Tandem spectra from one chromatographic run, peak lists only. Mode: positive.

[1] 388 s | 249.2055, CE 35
     Ion m/z         Int.
=========================
     100.984           74
     114.903          394
     117.029          151
     173.036         1000
     175.001          102
     193.047           53
     203.050          129
     207.995          121
     221.158           78
     231.208          216

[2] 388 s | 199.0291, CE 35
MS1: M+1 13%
     Ion m/z         Int.
=========================
      68.970          132
      81.006          152
      83.028          294
      94.966          135
      96.988          265
     106.936          173
     111.046          136
     120.994          126
     157.910         1000
     181.106           99

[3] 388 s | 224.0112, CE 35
     Ion m/z         Int.
=========================
     120.943           46
     152.118           60
     153.028           81
     165.089           81
     178.072           64
     183.007         1000
     200.978           72
     207.190          311
     208.132          177
     209.062           53

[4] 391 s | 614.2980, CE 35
     Ion m/z         Int.
=========================
     201.229          335
     411.210          272
     431.116          283
     534.565          421
     572.488          381
     573.357          478
     574.698          520
     577.853          740
     595.516          550
     605.822         1000

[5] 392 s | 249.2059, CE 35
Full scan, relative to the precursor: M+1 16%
     Ion m/z         Int.
=========================
     115.013          306
     117.063           63
     173.068         1000
     175.084          109
     192.953           60
     203.071          133
     207.998           56
     221.182           52
     231.121          192

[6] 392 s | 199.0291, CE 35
     Ion m/z         Int.
=========================
      69.053          146
      80.990          143
      92.917          118
      95.032          103
      96.942          223
     107.042          162
     110.973          147
     121.086          137
     157.910         1000
     181.079           91

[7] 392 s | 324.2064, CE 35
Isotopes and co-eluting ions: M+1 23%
     Ion m/z         Int.
=========================
     268.176          704
     269.174         1000

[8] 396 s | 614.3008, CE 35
     Ion m/z         Int.
=========================
     335.374          278
     380.454          451
     484.230          451
     497.368          279
     503.654          708
     541.099          643
     553.467          330
     593.152         1000
     595.560          763
     596.266          686

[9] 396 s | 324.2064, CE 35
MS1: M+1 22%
     Ion m/z         Int.
=========================
     268.162          492
     269.203         1000

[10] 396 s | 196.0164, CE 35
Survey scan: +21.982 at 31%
     Ion m/z         Int.
=========================
     138.049          629
     139.100           92
     151.981           58
     154.873         1000
     178.141           59

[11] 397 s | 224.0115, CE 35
     Ion m/z         Int.
=========================
     165.098          106
     176.960           45
     182.950         1000
     200.843           78
     205.231          159
     206.055           72
     207.104          249
     207.969          144

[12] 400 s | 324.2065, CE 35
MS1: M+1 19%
     Ion m/z         Int.
=========================
     268.163         1000

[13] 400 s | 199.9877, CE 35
     Ion m/z         Int.
=========================
     158.860         1000

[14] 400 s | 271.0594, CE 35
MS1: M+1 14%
     Ion m/z         Int.
=========================
     145.031          180
     153.063         1000
     173.093          132
     203.066          804
     211.102          136
     225.174          201
     229.035          364
     229.941          224
     243.218          158
     253.150          554

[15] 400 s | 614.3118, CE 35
     Ion m/z         Int.
=========================
     309.690          179
     325.376          184
     373.854          496
     461.724          359
     522.341          250
     559.691          279
     595.593          840
     596.434         1000
     598.895          316
     605.305          255

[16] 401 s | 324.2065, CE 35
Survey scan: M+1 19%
     Ion m/z         Int.
=========================
     268.161          549
     269.139         1000

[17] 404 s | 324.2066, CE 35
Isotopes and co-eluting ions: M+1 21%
     Ion m/z         Int.
=========================
     268.159         1000

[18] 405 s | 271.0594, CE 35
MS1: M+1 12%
     Ion m/z         Int.
=========================
     152.971         1000
     203.027          659
     211.041          318
     214.067          144
     225.121          268
     226.926          177
     229.183          407
     230.098          258
     243.174          258
     253.000          666

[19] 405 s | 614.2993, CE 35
     Ion m/z         Int.
=========================
     293.311          252
     521.254          239
     558.288          521
     562.029          372
     582.652          477
     595.729          711
     596.508          749
     600.538         1000
     601.923          432
     606.260          366

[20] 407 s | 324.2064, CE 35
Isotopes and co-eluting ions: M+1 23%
     Ion m/z         Int.
=========================
     268.158         1000

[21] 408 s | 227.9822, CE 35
     Ion m/z         Int.
=========================
     186.923         1000

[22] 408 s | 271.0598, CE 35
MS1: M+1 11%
     Ion m/z         Int.
=========================
     121.012          145
     152.976         1000
     165.115          113
     203.054          846
     214.951          109
     225.122          186
     229.198          536
     230.030          500
     243.116          186
     253.094          746

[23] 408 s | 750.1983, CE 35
     Ion m/z         Int.
=========================
     544.768          100
     660.516           88
     698.363          204
     721.874          107
     728.111          373
     731.530         1000
     732.418          531

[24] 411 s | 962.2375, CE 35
     Ion m/z         Int.
=========================
     915.782          502
     942.586          183
     943.347         1000

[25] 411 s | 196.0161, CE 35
     Ion m/z         Int.
=========================
     138.018          635
     139.085           90
     151.968           67
     154.899         1000
     178.149           95

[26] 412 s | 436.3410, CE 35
     Ion m/z         Int.
=========================
     149.023           42
     390.978         1000
     394.890           68
     396.982           46
     415.409           56
     418.248           48

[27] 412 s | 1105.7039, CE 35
     Ion m/z         Int.
=========================
    1083.142         1000
    1098.343          236

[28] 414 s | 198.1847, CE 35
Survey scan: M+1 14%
     Ion m/z         Int.
=========================
      69.032          402
      81.020          403
      82.946          673
      92.954          397
      95.056          391
      97.064          737
     107.063          492
     120.980          375
     157.017         1000
     180.033          482

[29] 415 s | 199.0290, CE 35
     Ion m/z         Int.
=========================
      68.982          137
      81.019          128
      83.042          266
      93.070          119
      95.072          120
      96.989          292
     107.028          154
     111.094          176
     121.092          150
     157.949         1000

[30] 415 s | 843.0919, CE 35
     Ion m/z         Int.
=========================
     610.059          374
     729.799          246
     778.221          375
     779.630          485
     794.425          735
     797.646         1000
     800.059          994
     806.462          667

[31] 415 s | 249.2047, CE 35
     Ion m/z         Int.
=========================
     100.944           51
     114.958          333
     117.001          137
     173.110         1000
     193.090           75
     202.991           76
     207.029           44
     207.979           91
     220.951           88
     231.049          319

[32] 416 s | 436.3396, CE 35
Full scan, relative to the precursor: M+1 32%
     Ion m/z         Int.
=========================
     390.465          163
     391.087         1000
     415.874           47
     418.413           46
     420.650           40

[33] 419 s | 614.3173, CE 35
     Ion m/z         Int.
=========================
     511.468          285
     516.313          233
     521.323         1000
     533.733          722
     564.781          727
     567.257          344
     572.931          470
     577.524          385
     595.879          609
     606.176          383

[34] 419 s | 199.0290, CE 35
     Ion m/z         Int.
=========================
      69.028          145
      80.999          156
      83.006          305
      93.008          124
      94.979          209
      96.962          312
     107.031          175
     111.003          247
     121.081          160
     157.899         1000

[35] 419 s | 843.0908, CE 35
     Ion m/z         Int.
=========================
     718.595          289
     780.749          301
     799.995         1000
     806.763          179
     832.635          958

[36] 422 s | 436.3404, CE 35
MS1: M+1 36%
     Ion m/z         Int.
=========================
     149.113           41
     390.958         1000

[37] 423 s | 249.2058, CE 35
     Ion m/z         Int.
=========================
     101.025           49
     114.950          322
     117.056           81
     172.934         1000
     175.081          140
     192.952           45
     203.165           60
     207.954           58
     220.972           58
     231.128          204

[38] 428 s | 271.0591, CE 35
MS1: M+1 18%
     Ion m/z         Int.
=========================
     119.026          145
     120.894          185
     144.929          146
     153.059         1000
     203.123          995
     225.143          271
     229.116          545
     229.967          394
     243.176          124
     253.103          757

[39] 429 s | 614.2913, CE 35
     Ion m/z         Int.
=========================
     357.130          404
     447.401          184
     469.564          294
     473.783          209
     523.917          266
     551.728          219
     567.847          238
     572.668          429
     595.859         1000
     597.215          472

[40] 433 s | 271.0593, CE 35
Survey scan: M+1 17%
     Ion m/z         Int.
=========================
     121.025          189
     145.003          171
     152.937         1000
     162.912          175
     203.007          883
     225.164          276
     229.083          573
     230.065          270
     242.969          310
     252.993          814

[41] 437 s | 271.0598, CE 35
     Ion m/z         Int.
=========================
     152.981         1000
     154.016          169
     163.075          266
     185.003          148
     202.993          599
     211.181          265
     225.055          226
     229.215          526
     230.047          329
     253.103          730

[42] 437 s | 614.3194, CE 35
     Ion m/z         Int.
=========================
     534.753          256
     565.932          362
     567.998          606
     572.748          301
     577.826          241
     584.470          456
     585.516          220
     595.725         1000
     596.847          994
     607.044          504

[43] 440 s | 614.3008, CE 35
     Ion m/z         Int.
=========================
     236.812          583
     452.669          732
     478.146          774
     495.588          772
     508.503          499
     533.903          570
     553.371          946
     590.243          562
     593.046          809
     595.568         1000

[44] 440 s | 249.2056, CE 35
     Ion m/z         Int.
=========================
     101.078           59
     115.114          243
     117.029          153
     173.063         1000
     175.081          154
     193.092           62
     203.181          107
     207.104           58
     208.067           63
     231.078          206

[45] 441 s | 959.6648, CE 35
     Ion m/z         Int.
=========================
     879.388          688
     881.294          399
     887.070          932
     926.462          938
     927.581          150
     932.490          128
     936.654         1000

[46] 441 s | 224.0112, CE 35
     Ion m/z         Int.
=========================
     165.037           48
     182.863         1000
     195.100           64
     200.872           93
     205.144           65
     206.202          128
     207.098          367
     207.989          226
     209.117           64
     211.843           80

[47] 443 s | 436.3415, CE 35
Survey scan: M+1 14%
     Ion m/z         Int.
=========================
     148.957           57
     390.346          185
     391.167         1000
     417.707           58
     418.815           59

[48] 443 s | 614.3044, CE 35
     Ion m/z         Int.
=========================
     310.205          163
     375.036          354
     486.329          472
     562.825          810
     578.248          509
     581.921          532
     590.493         1000
     595.439          354
     597.264          874
     605.308          660

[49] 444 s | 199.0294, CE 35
     Ion m/z         Int.
=========================
      68.986          180
      81.074          227
      83.014          356
      92.971          153
      95.012          183
      97.016          302
     107.104          190
     110.922          269
     121.106          174
     157.923         1000

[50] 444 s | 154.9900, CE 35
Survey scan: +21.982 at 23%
     Ion m/z         Int.
=========================
     113.854         1000

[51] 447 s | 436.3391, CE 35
     Ion m/z         Int.
=========================
     149.044           56
     279.048           43
     390.984         1000
     395.018          102
     428.124           50

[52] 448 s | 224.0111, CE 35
     Ion m/z         Int.
=========================
     153.075          120
     177.909           76
     182.883         1000
     196.176           94
     200.851          101
     205.058          136
     206.020          211
     206.980          503
     208.103          410
     208.976           87

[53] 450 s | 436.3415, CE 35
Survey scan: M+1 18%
     Ion m/z         Int.
=========================
     390.463          185
     391.101         1000

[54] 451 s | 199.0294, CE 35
     Ion m/z         Int.
=========================
      68.984          164
      80.951          179
      83.003          395
      93.014          156
      95.096          177
      96.987          385
     106.956          243
     110.977          289
     121.058          177
     157.935         1000

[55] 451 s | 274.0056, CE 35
     Ion m/z         Int.
=========================
     165.030          181
     185.029          181
     199.007          182
     228.172          197
     231.198          196
     232.145          289
     233.022         1000
     252.914          206
     255.219          558
     256.059          475

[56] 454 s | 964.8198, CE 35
     Ion m/z         Int.
=========================
     754.129          326
     900.785         1000
     918.281          461
     926.937          390
     931.957          499
     946.357          478
     951.175          417

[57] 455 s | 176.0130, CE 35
     Ion m/z         Int.
=========================
     129.939          146
     134.079           47
     135.028          411
     148.039           82
     158.007         1000

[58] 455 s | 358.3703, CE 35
     Ion m/z         Int.
=========================
     340.354         1000

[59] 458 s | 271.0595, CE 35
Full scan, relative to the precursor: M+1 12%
     Ion m/z         Int.
=========================
     144.924          116
     152.957         1000
     203.041          920
     225.112          242
     229.094          385
     229.948          216
     243.099          249
     251.981           88
     253.074          581
     261.922           91

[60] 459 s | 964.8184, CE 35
     Ion m/z         Int.
=========================
     850.402          919
     876.463         1000
     884.665          592

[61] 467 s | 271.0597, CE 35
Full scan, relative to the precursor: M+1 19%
     Ion m/z         Int.
=========================
     118.953          149
     145.023          195
     147.036          114
     153.029         1000
     203.006          814
     224.959          242
     229.052          418
     230.032          399
     242.993          268
     253.123          756

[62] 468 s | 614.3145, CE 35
     Ion m/z         Int.
=========================
     333.719          318
     373.078          243
     468.677          149
     482.149          339
     567.898          515
     573.071          367
     590.673          144
     595.392         1000
     596.616          114
     598.582          383

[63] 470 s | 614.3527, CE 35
     Ion m/z         Int.
=========================
     294.296          381
     503.869          462
     515.904          527
     543.703          314
     553.745          376
     568.317          280
     586.837          730
     595.715          592
     596.716         1000
     605.838          747

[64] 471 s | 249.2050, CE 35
     Ion m/z         Int.
=========================
     100.932           85
     114.943          380
     116.896          102
     173.015         1000
     174.952           96
     193.066           58
     203.053          127
     221.000           57
     231.023          187

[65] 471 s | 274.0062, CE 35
     Ion m/z         Int.
=========================
     179.230           83
     215.105          116
     228.071          163
     230.121          240
     232.248          138
     233.026         1000
     236.027           82
     254.002          117
     255.220          424
     256.049          409

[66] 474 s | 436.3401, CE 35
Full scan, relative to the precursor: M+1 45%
     Ion m/z         Int.
=========================
     260.760           52
     391.238         1000
     395.326           86
     417.967           52
     420.065           65
     427.400           47

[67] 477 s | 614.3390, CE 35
     Ion m/z         Int.
=========================
     466.883          281
     506.446          289
     535.032          307
     573.007          385
     577.011         1000
     585.928          288
     595.965          385
     597.431          330
     600.664          626
     612.372          406

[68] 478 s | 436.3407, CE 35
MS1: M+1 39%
     Ion m/z         Int.
=========================
     391.016         1000
     418.182           49

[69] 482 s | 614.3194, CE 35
     Ion m/z         Int.
=========================
     375.278          194
     458.370          170
     481.789          394
     483.027         1000
     512.050          300
     572.935          548
     573.583          590
     575.845          424
     577.971          159
     605.221          341

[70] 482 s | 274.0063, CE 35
     Ion m/z         Int.
=========================
     200.086          146
     228.058          420
     233.030         1000
     245.081          128
     246.085          144
     251.045          161
     255.035          365
     256.097          996
     259.238          144
     261.875          162

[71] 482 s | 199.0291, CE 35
     Ion m/z         Int.
=========================
      68.933          201
      81.025          183
      83.034          281
      95.068          215
      97.012          324
     106.995          177
     111.131          224
     114.065          166
     121.053          205
     157.943         1000

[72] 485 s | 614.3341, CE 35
     Ion m/z         Int.
=========================
     323.789          894
     555.436          561
     567.460          450
     586.733          517
     591.476          966
     595.906          896
     598.813          859
     602.387          432
     605.371         1000
     606.229          568

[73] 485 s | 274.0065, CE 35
     Ion m/z         Int.
=========================
     161.179           85
     210.956           64
     215.194           98
     217.138           76
     232.050          137
     232.988         1000
     246.104          155
     250.914          366
     255.069          519
     256.130          986

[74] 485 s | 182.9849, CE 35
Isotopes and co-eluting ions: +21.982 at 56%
     Ion m/z         Int.
=========================
     141.872         1000

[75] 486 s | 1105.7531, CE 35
     Ion m/z         Int.
=========================
    1087.756         1000

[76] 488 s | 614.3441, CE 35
     Ion m/z         Int.
=========================
     267.168          240
     469.965          232
     560.535          459
     567.312          405
     572.356          183
     572.971          386
     577.936          265
     581.884          370
     594.664          290
     595.632         1000

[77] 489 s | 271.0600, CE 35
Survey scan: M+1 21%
     Ion m/z         Int.
=========================
     152.998          516
     188.994          124
     203.050         1000
     211.252          120
     225.031          315
     229.086          440
     229.994          262
     243.046          135
     253.030          667
     262.217          132

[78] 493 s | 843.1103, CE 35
     Ion m/z         Int.
=========================
     795.838          373
     825.112         1000

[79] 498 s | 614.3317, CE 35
     Ion m/z         Int.
=========================
     191.203          201
     287.088          145
     522.547          330
     533.823          162
     539.706          375
     543.831          185
     568.630          190
     572.690          217
     595.674          272
     596.742         1000

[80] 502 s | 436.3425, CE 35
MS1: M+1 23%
     Ion m/z         Int.
=========================
     148.909           53
     391.173         1000
     394.827           44

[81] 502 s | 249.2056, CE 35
     Ion m/z         Int.
=========================
     100.881           46
     114.993          251
     117.023          138
     173.021         1000
     175.076           63
     193.061          103
     203.102           92
     208.125           49
     231.077          244

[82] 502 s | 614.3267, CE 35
     Ion m/z         Int.
=========================
     521.652          564
     522.642          330
     557.463         1000
     559.060          342
     572.386          556
     577.934          771
     595.803          343
     597.436          453
     605.853          345
     607.024          519

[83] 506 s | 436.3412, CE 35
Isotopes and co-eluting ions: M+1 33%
     Ion m/z         Int.
=========================
     278.880           45
     391.068         1000

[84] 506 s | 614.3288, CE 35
     Ion m/z         Int.
=========================
     344.756          437
     463.992          462
     470.136          412
     532.875          385
     570.485          379
     572.539         1000
     573.449          732
     581.571          356
     582.927          669
     586.628          816

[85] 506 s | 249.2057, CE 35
     Ion m/z         Int.
=========================
     114.947          298
     117.077           85
     173.066         1000
     174.976           72
     193.113           62
     203.055          113
     204.909           47
     207.942           71
     231.020          146

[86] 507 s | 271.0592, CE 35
     Ion m/z         Int.
=========================
     146.942          154
     153.012          449
     197.215           99
     199.037           70
     203.106         1000
     215.266          116
     225.077          290
     229.993          146
     242.909          108
     253.252          431

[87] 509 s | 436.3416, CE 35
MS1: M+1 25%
     Ion m/z         Int.
=========================
     390.980         1000
     394.925           40

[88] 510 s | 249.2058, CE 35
     Ion m/z         Int.
=========================
     100.987          131
     115.075          261
     116.956          160
     173.046         1000
     175.072          113
     193.027           47
     203.159          159
     208.059           74
     221.202           48
     231.124          180

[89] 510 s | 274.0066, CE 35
     Ion m/z         Int.
=========================
     186.196          134
     203.035          115
     205.815           90
     228.084          205
     233.100         1000
     251.157           86
     252.966          265
     255.295          356
     256.028          463
     264.956           85

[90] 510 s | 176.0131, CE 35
     Ion m/z         Int.
=========================
     104.981           40
     129.922          161
     135.033          419
     148.061           84
     153.104           65
     157.826         1000

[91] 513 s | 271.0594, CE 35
     Ion m/z         Int.
=========================
     153.017          747
     190.959          171
     202.958         1000
     211.005           96
     214.052           98
     215.050          131
     225.106          171
     230.116          408
     243.275          214
     253.206          614

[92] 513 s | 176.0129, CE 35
     Ion m/z         Int.
=========================
     129.964          120
     135.038          599
     148.035          105
     152.847           55
     157.982         1000
     167.092           54

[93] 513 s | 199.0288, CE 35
     Ion m/z         Int.
=========================
      69.057          186
      81.018          151
      82.982          336
      92.997          162
      95.032          152
      97.077          309
     107.034          215
     111.119          194
     121.068          244
     157.953         1000

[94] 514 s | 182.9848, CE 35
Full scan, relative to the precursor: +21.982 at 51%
     Ion m/z         Int.
=========================
     141.852         1000

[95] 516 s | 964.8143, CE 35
     Ion m/z         Int.
=========================
     754.917          725
     871.604          937
     882.735          756
     955.249         1000

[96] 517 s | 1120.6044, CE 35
     Ion m/z         Int.
=========================
     877.953          693
     879.198          271
     990.113         1000
    1074.695          309

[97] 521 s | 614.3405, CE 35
     Ion m/z         Int.
=========================
     525.801          335
     531.225          285
     554.056          286
     556.897          274
     568.010          790
     573.010          457
     578.466          413
     595.731         1000
     596.752          312
     597.931          427

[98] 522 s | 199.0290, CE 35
     Ion m/z         Int.
=========================
      69.046          224
      80.946          222
      83.070          498
      92.982          264
      95.019          269
      96.959          485
     107.043          311
     111.051          318
     120.984          268
     157.912         1000

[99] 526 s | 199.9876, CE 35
     Ion m/z         Int.
=========================
     158.922         1000

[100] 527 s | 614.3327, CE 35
     Ion m/z         Int.
=========================
     521.025          333
     552.777          276
     558.127          167
     565.406          553
     571.473          924
     577.899          111
     581.877          555
     595.993         1000
     597.341          706

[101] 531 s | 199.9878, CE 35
     Ion m/z         Int.
=========================
     158.865         1000

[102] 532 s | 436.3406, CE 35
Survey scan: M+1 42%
     Ion m/z         Int.
=========================
     391.200         1000
     395.030           48
     418.237           42

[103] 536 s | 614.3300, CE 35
     Ion m/z         Int.
=========================
     393.394          519
     430.316          313
     521.592          421
     535.669          503
     537.850         1000
     540.449          894
     557.705          430
     596.061          386
     597.266          716
     605.289          784

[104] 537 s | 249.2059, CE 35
     Ion m/z         Int.
=========================
     115.016          309
     117.031          132
     172.990         1000
     202.955           40
     220.965           49
     231.031          211

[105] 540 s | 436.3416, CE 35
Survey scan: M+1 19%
     Ion m/z         Int.
=========================
     149.002           61
     382.990           56
     390.955         1000
     395.067          109
     417.981           52

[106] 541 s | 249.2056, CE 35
     Ion m/z         Int.
=========================
     100.906           53
     114.964          303
     117.025          127
     173.095         1000
     174.784           81
     193.174           50
     203.003           65
     207.781           65
     221.182           54
     231.024          145

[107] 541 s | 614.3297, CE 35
     Ion m/z         Int.
=========================
     470.036          643
     501.227          453
     520.816          490
     542.395          398
     551.543          445
     568.152          515
     593.683          574
     595.803         1000
     596.666          594
     598.459          362

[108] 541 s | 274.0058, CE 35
     Ion m/z         Int.
=========================
     166.169          242
     176.967          153
     199.019          288
     203.030          350
     228.072          141
     229.166          159
     229.800          155
     233.013         1000
     245.108          208
     256.160          929

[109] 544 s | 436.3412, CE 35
     Ion m/z         Int.
=========================
     149.103           49
     391.084         1000

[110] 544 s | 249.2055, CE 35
     Ion m/z         Int.
=========================
     114.905          226
     117.051           90
     173.034         1000
     193.015           55
     207.955           46
     231.126          208
     234.003           40

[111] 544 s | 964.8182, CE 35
     Ion m/z         Int.
=========================
     919.053          426
     938.349         1000
     939.265          311
     947.976          922

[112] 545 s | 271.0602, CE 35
     Ion m/z         Int.
=========================
     152.916          603
     162.802           95
     202.976         1000
     215.100          158
     225.121          271
     229.277          390
     230.015          379
     243.072          179
     247.769          115
     253.059          423

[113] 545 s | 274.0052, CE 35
     Ion m/z         Int.
=========================
     191.125          169
     203.007          206
     217.229          187
     228.067          462
     231.274          133
     232.149          243
     232.993         1000
     246.020          355
     255.156          501
     255.827          857

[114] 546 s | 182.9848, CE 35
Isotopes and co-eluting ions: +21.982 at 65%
     Ion m/z         Int.
=========================
     141.901         1000

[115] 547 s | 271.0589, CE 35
     Ion m/z         Int.
=========================
     147.051          176
     152.951          291
     202.960         1000
     211.121          105
     225.055          236
     229.068          131
     230.085          458
     235.207          153
     242.903          152
     253.058          629

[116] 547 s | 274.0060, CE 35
     Ion m/z         Int.
=========================
     119.122          327
     202.102          669
     215.006          343
     228.054          396
     231.248          831
     233.243          463
     238.055         1000
     244.991          305
     255.267          554
     256.079          752

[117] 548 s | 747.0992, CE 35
     Ion m/z         Int.
=========================
     639.101          398
     707.354         1000
     710.483          384
     714.878          412
     728.910          585

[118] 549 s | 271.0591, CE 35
     Ion m/z         Int.
=========================
     147.159          105
     153.057          569
     203.075         1000
     224.969          272
     229.001          226
     230.014          746
     243.038          281
     243.820          101
     248.066          186
     253.158          702

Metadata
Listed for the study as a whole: Petroselinum crispum, blank sample
MS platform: LTQ-FT (Thermo Fisher Scientific)
Sample: treatment: cultivation shelf grown, 34S labeled; cultivar: Paramount; tissue: shoot; organism: Petroselinum crispum
Dataset: LC-MS analysis of parsley
Accession: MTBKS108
